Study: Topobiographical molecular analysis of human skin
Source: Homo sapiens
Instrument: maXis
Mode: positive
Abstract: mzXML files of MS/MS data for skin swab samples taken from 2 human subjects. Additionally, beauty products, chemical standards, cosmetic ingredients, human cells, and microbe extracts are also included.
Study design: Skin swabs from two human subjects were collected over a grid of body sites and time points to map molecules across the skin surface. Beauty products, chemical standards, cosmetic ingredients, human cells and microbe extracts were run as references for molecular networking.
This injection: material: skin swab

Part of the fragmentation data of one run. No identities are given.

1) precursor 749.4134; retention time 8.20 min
115.1103 144
117.0920 122
173.1539 181
175.1319 88
185.1321 170
231.1937 155
233.1752 136
241.1970 159
243.1779 140
261.2108 85
269.7185 258
272.2010 92
272.7075 92
289.2386 92
359.7671 88
464.3581 85
629.4553 306
630.4557 100
648.4735 96
649.4688 96
747.5510 122
749.4136 999

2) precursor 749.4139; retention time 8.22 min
115.1103 294
117.0911 130
173.1524 368
174.1529 94
175.1326 190
185.1373 150
214.1523 147
231.1954 114
233.1769 137
269.7167 137
272.1995 117
289.2366 197
365.1340 104
406.3264 137
596.4612 107
629.4563 297
630.4810 104
648.4774 97
669.5253 110
743.0663 127
743.5695 97
749.4092 999

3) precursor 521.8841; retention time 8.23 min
115.1117 164
117.0897 130
173.1550 206
214.1541 121
231.1944 272
233.1743 157
243.1746 127
269.7236 103
289.2325 106
301.2188 97
366.2823 124
484.3710 94
510.8936 409
511.3948 369
511.8897 148
512.3987 112
513.3724 460
513.8646 300
514.3766 100
519.4042 260
519.9046 236
521.8783 999

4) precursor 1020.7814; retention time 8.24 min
115.1124 97
117.0897 72
150.0916 58
173.1501 117
174.1543 36
176.1316 47
177.1425 53
231.1931 97
232.1905 56
408.3025 45
582.1807 64
698.5098 67
793.4249 56
1003.7502 61
1020.7763 999

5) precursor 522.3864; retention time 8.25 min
115.1126 142
116.1152 122
173.1528 346
214.1523 144
231.1966 115
233.1731 95
243.1744 182
269.7205 100
272.1983 151
298.7373 258
301.2197 107
510.8913 639
511.3934 424
511.8950 122
512.3958 98
513.3688 744
513.8733 349
514.3708 266
519.4060 253
519.9070 426
520.4060 264
522.3860 999

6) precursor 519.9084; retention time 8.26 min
115.1114 271
117.0890 251
173.1548 347
174.1592 114
214.1553 193
231.1945 223
233.1773 182
251.1833 109
272.2009 91
272.7019 96
289.2364 119
298.7342 117
300.2523 127
301.2159 94
388.2810 170
510.8913 999
511.3941 936
511.8961 375
513.3713 614
513.8707 472
514.3772 213
519.9042 596

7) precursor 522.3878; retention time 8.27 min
115.1121 163
173.1528 418
214.1547 152
231.1939 140
232.1966 69
243.1763 80
269.7195 77
270.2251 78
272.1972 190
298.7366 104
405.3136 72
510.8903 465
511.3929 482
511.8965 211
512.3950 99
513.3708 589
513.8700 343
514.3754 91
519.4049 341
519.9059 441
520.4070 181
522.3840 999

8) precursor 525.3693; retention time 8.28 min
115.1118 126
157.1238 120
173.1546 221
214.1530 376
215.1622 116
231.1962 246
232.1982 126
243.1759 116
244.1784 116
272.1990 331
293.2245 116
330.2347 216
388.2848 131
484.3933 126
513.3693 432
513.8712 296
514.3736 447
521.8821 472
522.3843 999
522.8856 813
523.3831 271
525.3626 482

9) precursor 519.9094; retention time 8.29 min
115.1116 217
117.0914 64
173.1550 231
175.1327 66
231.1945 208
233.1720 103
243.1743 66
251.1913 58
269.7181 88
272.1970 68
298.7387 56
299.2387 84
301.2123 104
328.2548 93
347.2791 61
447.2906 57
510.8917 999
511.3934 560
511.8926 265
513.3675 438
513.8679 311
519.9043 261

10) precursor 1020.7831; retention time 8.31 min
107.9647 17
115.1125 65
117.0886 25
173.1526 110
174.1572 36
231.1937 42
232.1974 38
242.8473 18
249.2059 28
257.2129 19
289.2358 31
307.2514 18
339.3251 22
365.2863 21
426.3124 21
630.4517 18
657.4676 18
675.8706 21
959.4638 20
1003.7538 35
1004.7604 44
1020.7742 999

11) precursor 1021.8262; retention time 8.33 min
173.1528 250
231.1958 999
289.2364 266
353.9158 312
366.1381 343
566.9268 406
658.5235 312
1018.7649 234

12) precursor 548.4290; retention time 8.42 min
115.1118 110
117.0877 122
157.1239 134
173.1541 107
203.1560 79
214.1660 86
231.1955 98
232.2013 73
233.1754 79
328.2614 150
413.2737 156
539.9099 629
540.4152 648
540.9116 229
541.3819 82
541.4264 162
542.3934 241
542.8942 140
543.3933 82
544.3949 107
546.3680 95
548.4261 999

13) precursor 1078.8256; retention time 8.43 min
117.0899 99
173.1547 174
231.1954 194
249.1495 99
275.1680 114
290.2343 134
297.1734 94
347.2859 104
405.8422 94
497.9602 94
498.8701 94
925.0453 99
1019.3946 109
1061.7843 70
1075.0168 94
1078.8181 999

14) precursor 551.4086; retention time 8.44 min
115.1112 143
173.1541 392
214.1548 126
231.1944 229
243.1729 200
261.2047 137
269.7186 192
272.1978 126
301.2212 200
356.7757 89
539.9142 638
540.4144 916
540.9146 275
541.4186 203
541.9139 112
542.3881 401
542.8898 300
543.4043 157
548.4262 609
548.9268 547
549.4306 415
551.4072 999

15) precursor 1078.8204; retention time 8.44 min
173.1618 57
231.1925 48
293.1294 60
418.7198 60
463.3665 51
1061.8251 51
1062.7905 42
1078.8219 999

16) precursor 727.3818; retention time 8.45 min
136.0788 77
175.9566 88
233.0707 73
233.1740 80
244.2003 96
277.9268 73
302.2020 92
337.1049 999
338.1085 119
365.1333 134
413.2703 96
430.2917 77
612.7567 77
620.6564 80
669.4824 73
715.5333 77
724.7237 111
725.7458 50

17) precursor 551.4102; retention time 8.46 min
115.1108 168
117.0898 124
173.1523 390
231.1933 142
233.1744 109
243.1730 166
269.7181 101
272.1982 120
289.2339 73
298.7427 102
327.7549 68
539.9100 273
540.4119 613
540.9126 244
541.4215 112
542.3928 467
542.8918 302
543.3959 147
548.4253 746
548.9263 671
549.4296 266
551.4046 999

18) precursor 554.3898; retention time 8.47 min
115.1124 250
117.0910 119
173.1505 103
175.1321 112
234.1747 153
243.1779 134
272.1976 194
272.7015 159
311.2338 97
429.2744 169
542.3827 244
542.8912 294
543.3910 212
543.8883 144
544.9703 87
550.9042 718
551.4053 999
551.6439 100
551.9048 702
551.9825 100
552.4128 240
554.3842 665

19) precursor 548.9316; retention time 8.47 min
115.1115 171
117.0907 137
173.1535 423
174.1559 68
175.1324 62
231.1947 189
233.1744 97
241.2010 88
243.1763 64
269.7172 86
272.1953 84
298.7401 228
301.2163 73
405.3184 65
539.9139 999
540.4145 719
540.9182 191
541.4180 81
542.3912 397
542.8910 217
543.3918 81
548.9270 856

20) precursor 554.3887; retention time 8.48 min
115.1116 176
116.1173 77
117.0910 106
173.1546 142
214.1569 144
231.1990 90
243.1734 158
272.1970 142
301.2107 102
301.7171 81
313.1997 63
359.7599 61
485.3458 83
542.3916 230
542.8954 415
543.3911 217
544.3879 79
550.9033 702
551.4050 999
551.9043 706
552.4114 138
554.3834 433

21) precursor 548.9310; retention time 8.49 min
115.1115 167
117.0904 169
173.1536 535
174.1585 65
214.1554 85
231.1964 87
233.1730 97
269.7175 180
270.2236 60
298.7432 80
299.2393 59
327.7579 61
463.3608 68
505.3271 61
539.9134 999
540.4147 638
540.9145 252
541.4141 108
542.3903 358
542.8922 218
543.3934 80
548.9282 754

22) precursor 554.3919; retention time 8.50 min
115.1103 216
173.1535 160
210.1120 86
214.1545 157
231.1956 119
273.2026 104
331.2363 80
359.2697 80
421.1968 86
427.2969 80
487.3264 133
542.3882 184
542.8939 465
543.3965 136
543.9080 133
550.9045 513
551.4070 999
551.9075 821
552.4072 362
552.4610 130
552.4985 92
554.3862 712

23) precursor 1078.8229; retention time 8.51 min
102.0601 35
115.0742 35
115.1113 38
159.1339 32
173.1581 30
175.1294 30
183.0631 33
200.8614 35
231.1930 30
233.1768 33
255.9315 33
289.2304 32
291.2159 30
319.9077 33
370.2010 30
463.3759 33
524.3799 35
870.7833 33
1008.1644 35
1061.7906 38
1076.8340 44
1078.8187 999

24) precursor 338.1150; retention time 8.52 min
107.9664 999
129.0540 791
182.9018 833
210.0543 999
212.2384 833
319.2787 791

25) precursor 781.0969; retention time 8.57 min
115.0762 62
117.0906 52
173.1521 213
174.1546 50
175.1359 134
209.1245 62
231.1881 52
290.2496 50
329.2526 50
337.1093 55
338.1067 50
386.3087 59
429.2760 50
439.8166 55
443.8578 55
671.3143 50
744.0078 62
768.9038 57
772.5836 69
773.1492 62
775.0521 77
781.0941 999

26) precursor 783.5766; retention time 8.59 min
117.0889 99
215.1416 76
226.9555 84
233.1747 122
234.1869 76
242.8442 80
261.1786 84
272.1583 84
301.2104 76
331.9022 84
349.2571 133
373.2442 80
385.2777 84
405.3213 88
406.8237 76
408.2927 84
762.5657 84
772.5630 133
780.5944 690
781.0959 724
781.5953 374
783.5709 999

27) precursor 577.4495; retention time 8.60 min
117.0911 105
173.1511 102
175.1345 81
212.1744 70
233.1783 91
259.1678 72
301.7178 62
337.1010 89
370.0399 64
378.1575 67
409.9494 72
429.2893 97
538.2512 62
538.4218 67
568.9339 500
569.3383 67
569.4315 266
569.9322 107
571.4094 126
571.4846 64
573.9016 75
577.4488 999

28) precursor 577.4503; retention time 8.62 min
115.1110 108
117.0885 169
118.0930 80
173.1530 196
174.1532 54
175.1328 92
214.1543 70
231.1948 131
233.1763 67
241.1958 69
290.2376 56
298.7403 92
309.2272 61
356.7762 74
568.9312 542
569.4326 505
569.9355 126
570.4382 93
571.4147 224
571.9124 156
572.4181 64
577.4453 999

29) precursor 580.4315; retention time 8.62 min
115.1110 119
117.0882 80
173.1537 303
174.1569 86
175.1331 65
214.1540 82
231.1980 68
233.1730 72
270.2202 70
272.1947 106
289.2424 80
568.9297 370
569.4362 524
569.9347 158
570.4417 92
571.4180 149
571.9108 199
572.4093 158
577.4464 596
577.9496 585
578.4531 250
580.4276 999

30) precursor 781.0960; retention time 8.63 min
115.1121 105
117.0908 39
157.1213 85
173.1533 203
174.1572 42
175.1331 63
231.1970 54
232.1942 65
233.1756 57
261.7111 39
269.7106 39
291.2101 55
298.7417 41
327.7537 46
365.1311 44
371.2268 39
754.4186 41
772.0696 66
772.5746 48
773.0690 68
778.7875 44
781.0964 999

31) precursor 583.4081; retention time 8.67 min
115.1118 68
173.1528 89
184.8914 46
185.1302 66
214.1559 93
243.1754 61
272.1973 73
301.2134 50
301.7224 54
311.2170 50
359.2544 54
427.2954 44
563.3843 44
571.4124 191
571.9118 170
572.4136 101
572.9229 40
579.9263 687
580.4260 999
580.9274 685
581.4292 279
583.4031 484

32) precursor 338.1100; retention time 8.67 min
128.1049 171
224.8757 180
251.0484 171
253.9169 171
338.1076 999

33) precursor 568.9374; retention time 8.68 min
115.1110 194
117.0907 169
173.1527 483
174.1548 96
175.1329 104
214.1555 90
231.1965 229
233.1749 181
243.1741 98
251.1864 55
269.7199 208
270.2186 142
272.1951 93
289.2359 56
298.7393 145
299.2442 93
301.2117 54
347.2804 61
356.7780 53
405.3195 59
443.8398 69
568.9336 999

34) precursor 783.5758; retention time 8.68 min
115.1134 55
117.0908 112
173.1531 265
174.1563 51
175.1328 75
231.1871 52
233.1726 99
289.2420 48
365.1301 45
369.2643 52
561.3940 42
772.0709 42
772.1267 51
773.0807 51
773.5986 48
774.5681 42
780.5940 999
781.0929 987
781.5971 485
781.7266 45
783.5717 589

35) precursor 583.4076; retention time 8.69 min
115.1110 75
173.1519 124
214.1538 122
243.1736 94
272.1942 46
301.2144 49
301.7190 62
571.4125 70
571.9110 202
572.4142 153
579.9225 766
580.3389 48
580.4261 999
580.9273 935
581.4263 212
583.4045 399

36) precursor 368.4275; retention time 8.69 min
105.0340 70
132.9843 60
144.0020 63
200.8642 70
363.1804 63
366.1404 430
368.4230 999

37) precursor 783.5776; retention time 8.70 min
115.1103 225
117.0928 80
173.1522 203
175.1332 56
233.1729 54
289.2335 52
347.2838 44
365.1342 67
447.3032 52
487.3267 49
679.4624 40
772.0794 52
773.0930 80
780.5941 812
781.0977 999
781.5966 472
783.5742 704

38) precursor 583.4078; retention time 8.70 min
115.1120 73
173.1539 97
214.1534 117
231.1933 54
243.1785 58
255.1545 71
272.1990 72
273.2033 48
301.2141 55
301.7263 64
447.2990 42
485.3405 43
571.4097 145
571.9126 219
572.4122 106
579.9260 780
580.4257 999
580.9269 578
581.4275 247
583.4041 384

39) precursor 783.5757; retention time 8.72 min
115.1101 51
117.0896 47
173.1537 190
233.1729 88
289.2327 44
772.5709 42
773.0842 45
780.5932 829
781.0942 999
781.5993 498
783.5730 787

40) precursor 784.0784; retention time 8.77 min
115.1120 74
117.0890 46
173.1548 144
174.1581 42
231.1930 44
365.1353 68
772.0798 67
780.5914 553
781.0943 999
781.5049 47
781.5983 436
782.0981 274
784.0740 370

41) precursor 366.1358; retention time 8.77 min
243.1013 206
282.9525 108
325.1705 113
346.8743 93
366.1369 999

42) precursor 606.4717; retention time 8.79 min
92.9819 71
115.1101 74
173.1537 173
216.1693 88
231.1920 74
233.1698 127
251.1964 74
269.7398 99
301.7247 85
327.7492 92
346.2821 88
365.1341 131
385.7890 106
423.3330 78
570.4586 78
597.9531 109
598.4654 222
598.9607 159
599.4568 109
599.9535 74
600.4283 141
606.4667 999

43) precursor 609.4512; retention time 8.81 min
115.1125 135
117.0904 80
173.1536 306
231.2005 125
233.1700 85
243.1836 78
269.7179 108
299.2447 88
347.2768 90
349.2616 103
569.4272 78
597.9572 256
598.4612 339
598.9590 274
599.4515 88
600.4423 218
600.9330 75
601.4332 95
606.4697 793
606.9691 999
607.4725 805
609.4464 732

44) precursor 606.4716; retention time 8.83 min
115.1110 61
116.1129 21
117.0914 70
173.1537 88
175.1311 56
231.1972 34
233.1749 26
243.1737 20
269.7167 22
270.2236 22
289.2297 22
298.7376 26
330.2389 26
347.2789 27
597.9536 259
598.4554 150
598.9586 71
599.4625 28
600.4305 50
600.9446 30
601.4321 24
606.4679 999

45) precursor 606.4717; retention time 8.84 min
115.1115 72
117.0905 55
173.1532 116
175.1318 24
231.1973 43
233.1752 23
234.1758 19
243.1766 37
269.7184 18
272.1978 19
289.2371 27
298.7394 47
301.2195 18
327.7598 31
388.2862 17
597.9533 236
598.4548 145
598.9579 100
599.4513 17
600.4329 60
600.9348 48
606.4687 999

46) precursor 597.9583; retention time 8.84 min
101.0960 86
115.1104 226
117.0914 168
173.1535 407
174.1582 130
175.1356 144
231.1953 322
233.1749 209
243.1725 113
243.2130 89
252.8061 89
269.7189 329
270.2205 103
289.2274 110
298.7395 465
301.2165 89
327.7674 140
330.2430 154
405.3184 110
427.3022 106
443.8451 92
597.9529 999

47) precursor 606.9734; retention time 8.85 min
115.1118 96
117.0906 74
173.1524 184
231.1945 59
233.1740 57
261.2067 23
269.7205 76
272.1977 24
291.2167 22
298.7372 50
299.2412 26
302.2224 24
327.7599 54
385.8038 27
597.9548 417
598.4579 243
598.9604 86
599.4521 58
600.4324 105
600.9339 53
601.4336 28
606.9695 999

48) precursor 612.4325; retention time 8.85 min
115.1124 47
173.1531 111
214.1546 80
231.1936 142
272.1951 61
301.2173 76
330.2309 44
429.2855 63
600.4300 90
600.9326 49
601.4346 129
602.4333 41
608.9467 999
609.4473 994
609.9479 592
610.4520 174
612.4290 405

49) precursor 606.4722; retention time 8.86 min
115.1118 78
117.0905 40
173.1534 111
175.1311 23
231.1945 50
233.1746 33
269.7193 48
289.2374 22
298.7393 39
299.2426 21
301.2180 21
327.7609 25
328.2622 26
597.9556 236
598.4573 182
598.9588 95
599.4581 21
599.9608 20
600.4319 37
600.9321 29
601.4365 20
606.4692 999

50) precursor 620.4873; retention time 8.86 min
117.1156 70
229.0811 70
284.8185 77
293.8546 80
310.2033 70
312.7612 87
327.7643 77
341.9451 94
356.7753 80
365.1402 168
366.1407 101
385.2154 70
454.7939 74
597.9540 77
609.4434 74
612.4627 121
612.9233 84
616.9279 137
617.4391 97
617.9254 94
618.4213 127
620.4850 999

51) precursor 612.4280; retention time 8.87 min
115.1112 52
117.0911 43
173.1539 41
214.1557 74
243.1743 56
272.7019 51
429.2862 43
600.4289 120
600.9343 90
601.4400 103
608.9466 696
609.4467 999
609.9494 513
610.4528 194
612.4257 307

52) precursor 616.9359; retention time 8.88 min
115.1122 197
117.0932 155
141.1177 160
150.9868 119
165.9211 114
173.1536 290
231.1892 124
233.1704 166
251.1553 114
262.2624 109
337.1117 197
341.7802 145
464.9063 104
608.4096 217
608.7755 145
609.4132 109
611.9620 176
612.5045 129
612.9227 104
613.4335 223
614.0800 104
616.9352 999

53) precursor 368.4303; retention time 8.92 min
92.0544 112
286.8452 118
365.1341 124
366.1391 999

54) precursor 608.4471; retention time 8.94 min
115.1119 106
117.0905 80
173.1552 240
175.1369 66
214.1537 89
231.1931 47
233.1750 55
234.1737 47
269.7194 44
272.1941 40
298.7427 56
301.2175 46
327.7651 66
597.9533 266
598.4529 245
598.9585 109
600.4305 154
600.9327 76
606.4685 999

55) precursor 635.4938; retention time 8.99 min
101.0962 108
115.1129 93
117.0926 75
118.0901 63
159.1439 66
173.1518 168
175.1277 111
243.1666 66
250.2520 72
298.7415 78
309.3109 72
336.7772 78
347.2841 84
350.2486 69
430.2830 87
498.8786 69
626.9772 276
627.0517 87
627.4705 162
629.4564 75
632.5601 138
635.4887 999

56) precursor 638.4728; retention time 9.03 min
115.1115 102
117.0900 94
173.1532 167
231.1949 56
233.1717 51
269.7161 50
289.2346 44
298.7380 52
299.2410 42
626.9750 187
627.4720 167
627.9808 97
629.4561 61
629.9575 61
635.4883 777
635.9883 999
636.4917 574
638.4682 812

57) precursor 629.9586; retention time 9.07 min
115.1109 765
117.0881 419
173.1527 999
175.1319 189
231.1944 322
241.2020 322
243.1767 230
269.7196 330
270.2229 254
270.7222 189
272.1982 298
289.2340 222
298.7383 379
301.2173 274
330.2378 177
357.2810 238
405.3132 205
443.8453 205
626.9790 926
627.4803 991
627.9818 798
629.9534 298

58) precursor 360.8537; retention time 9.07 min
81.1153 90
105.0331 350
106.0397 169
107.9680 169
135.0001 87
158.9632 87
163.0758 999
164.0762 315
192.9409 169
226.9458 122
268.3149 79
277.9203 55
305.1328 75
343.1518 185
344.1544 55
346.1049 79

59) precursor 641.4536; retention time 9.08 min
173.1529 54
214.1553 58
629.9556 59
637.9685 934
638.4697 999
638.9711 597
639.4745 133
641.4476 310

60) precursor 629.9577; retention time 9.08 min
115.1142 414
117.0899 259
173.1532 999
174.1557 195
175.1306 255
214.1538 175
231.1968 243
232.1993 231
233.1739 426
243.1751 358
269.7187 665
272.1995 338
272.6990 223
291.2178 179
298.7403 267
330.2396 191
347.2832 287
369.2685 358
626.9739 844
627.4774 796
627.9778 907
629.9561 760

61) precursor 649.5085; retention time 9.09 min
101.0964 85
107.9670 66
115.1084 82
117.0886 116
123.9448 63
173.1544 119
232.2126 63
242.1665 66
309.1978 69
337.0998 280
365.1310 72
466.3402 63
583.8620 72
599.7159 63
637.4557 110
641.4944 97
645.9556 116
646.3999 69
646.4474 368
646.9557 292
647.4500 110
649.5054 999

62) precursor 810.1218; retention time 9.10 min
115.1109 250
117.0933 314
173.1545 307
174.1521 135
175.1283 237
197.1594 141
213.0532 128
231.1956 205
283.2654 263
298.7419 154
313.2000 173
337.0988 154
337.8731 147
365.1358 186
637.8221 141
640.4548 205
725.3899 160
762.9841 147
800.9202 167
803.6345 141
807.5409 173
810.1172 999

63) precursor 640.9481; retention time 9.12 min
115.1124 58
173.1533 83
629.4538 85
629.9546 46
637.9673 924
638.4694 999
638.9694 466
640.9460 542
